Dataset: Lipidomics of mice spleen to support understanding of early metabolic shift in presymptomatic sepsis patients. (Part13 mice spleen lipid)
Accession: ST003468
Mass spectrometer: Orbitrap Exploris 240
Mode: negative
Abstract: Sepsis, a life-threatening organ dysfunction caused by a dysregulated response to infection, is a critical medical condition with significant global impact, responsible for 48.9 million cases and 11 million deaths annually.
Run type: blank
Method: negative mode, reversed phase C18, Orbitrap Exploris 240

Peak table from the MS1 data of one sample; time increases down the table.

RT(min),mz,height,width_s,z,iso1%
19.80,475.857,3.3e4,28,-,-
19.80,390.880,3.2e4,41,-,-
19.80,844.798,2.3e4,5,-,-
19.81,534.155,2.9e4,14,-,-
19.81,436.894,2.4e4,21,-,-
19.82,339.915,3.2e4,70,-,-
19.82,586.811,2.9e4,12,-,-
19.82,712.838,2.5e4,5,-,-
19.83,526.219,3.0e4,7,-,-
19.83,622.878,2.6e4,5,-,-
19.83,655.815,2.5e4,11,-,-
19.84,452.884,4.6e4,59,-,-
19.84,545.187,2.7e4,9,-,-
19.84,396.891,2.7e4,14,-,-
19.84,744.139,2.4e4,13,-,-
19.86,583.118,2.7e4,28,-,-
19.86,492.821,2.7e4,18,-,-
19.87,284.925,3.5e4,38,-,-
19.87,596.840,3.3e4,10,-,-
19.87,359.973,3.1e4,13,-,-
19.87,592.853,2.7e4,31,-,-
19.87,340.899,2.5e4,9,-,-
19.88,322.893,3.7e4,81,-,-
19.88,666.060,2.9e4,17,-,-
19.89,665.844,3.9e4,55,-,-
19.89,515.132,3.9e4,66,-,-
19.89,734.828,3.9e4,7,-,-
19.89,867.808,3.6e4,25,-,-
19.89,803.831,3.1e4,7,-,-
19.89,455.862,2.8e4,24,-,-
19.89,520.872,2.8e4,17,-,-
19.90,376.952,3.4e4,59,-,-
19.90,609.557,3.3e4,21,-,-
19.90,230.843,2.4e4,9,-,-
19.91,484.834,3.5e4,20,-,-
19.91,857.778,3.3e4,17,-,-
19.91,735.844,2.7e4,17,-,-
19.91,931.775,2.4e4,5,-,-
19.92,631.822,2.6e4,6,-,-
19.92,655.159,2.4e4,6,-,-
19.93,776.813,3.9e4,40,-,-
19.94,650.814,2.7e4,4,-,-
19.94,460.864,2.6e4,10,-,-
19.94,534.155,2.4e4,10,-,-
19.94,793.801,2.3e4,4,-,-
19.95,545.187,3.8e4,10,-,-
19.95,247.983,3.0e4,25,-,-
19.95,341.913,2.8e4,17,-,-
19.95,383.865,2.8e4,22,-,-
19.95,387.875,2.3e4,23,-,-
19.97,769.796,4.3e4,41,-,-
19.97,317.965,3.3e4,18,-,-
19.97,743.139,3.3e4,27,-,-
19.97,560.808,3.0e4,3,-,-
19.97,784.829,2.8e4,29,-,-
19.97,697.817,2.6e4,18,-,-
19.97,620.843,2.6e4,6,-,-
19.97,239.067,2.5e4,11,-,-
19.97,852.816,2.5e4,4,-,-
19.98,611.832,4.0e4,36,-,-
19.98,419.320,3.6e4,76,-,-
19.98,591.837,3.4e4,25,-,-
19.98,795.800,2.4e4,5,-,-
19.99,461.881,3.3e4,64,-,-
19.99,250.981,3.1e4,14,-,-
19.99,893.811,2.6e4,6,-,-
19.99,924.753,2.5e4,3,-,-
19.99,417.899,2.5e4,15,-,-
20.00,574.848,2.7e4,11,-,-
20.00,327.180,2.4e4,9,-,-
20.01,384.862,3.6e4,27,-,-
20.01,815.794,2.7e4,22,-,-
20.01,296.951,2.6e4,5,-,-
20.02,385.880,3.5e4,11,-,-
20.02,557.834,3.4e4,28,-,-
20.02,765.802,2.5e4,7,-,-
20.03,257.919,4.2e4,74,-,-
20.03,513.169,3.6e4,49,-,-
20.03,507.121,3.2e4,54,-,-
20.03,416.846,3.1e4,68,-,-
20.03,606.195,2.7e4,14,-,-
20.04,543.162,3.2e4,20,-,-
20.04,293.885,2.9e4,33,-,-
20.04,252.916,2.8e4,7,-,-
20.04,791.789,2.5e4,11,1,78
20.04,651.879,2.4e4,5,-,-
20.04,505.879,2.3e4,9,-,-
20.05,652.802,4.4e4,18,-,-
20.05,773.811,3.7e4,12,-,-
20.05,666.060,3.3e4,16,-,-
20.05,657.829,3.2e4,5,-,-
20.05,702.877,3.2e4,7,-,-
20.05,364.939,2.4e4,11,-,-
20.06,523.850,3.3e4,63,-,-
20.06,543.873,3.1e4,11,-,-
20.06,628.796,2.6e4,7,-,-
20.07,223.886,3.2e4,41,-,-
20.07,594.123,3.0e4,18,-,-
20.07,883.783,2.6e4,7,-,-
20.07,288.936,2.5e4,5,-,-
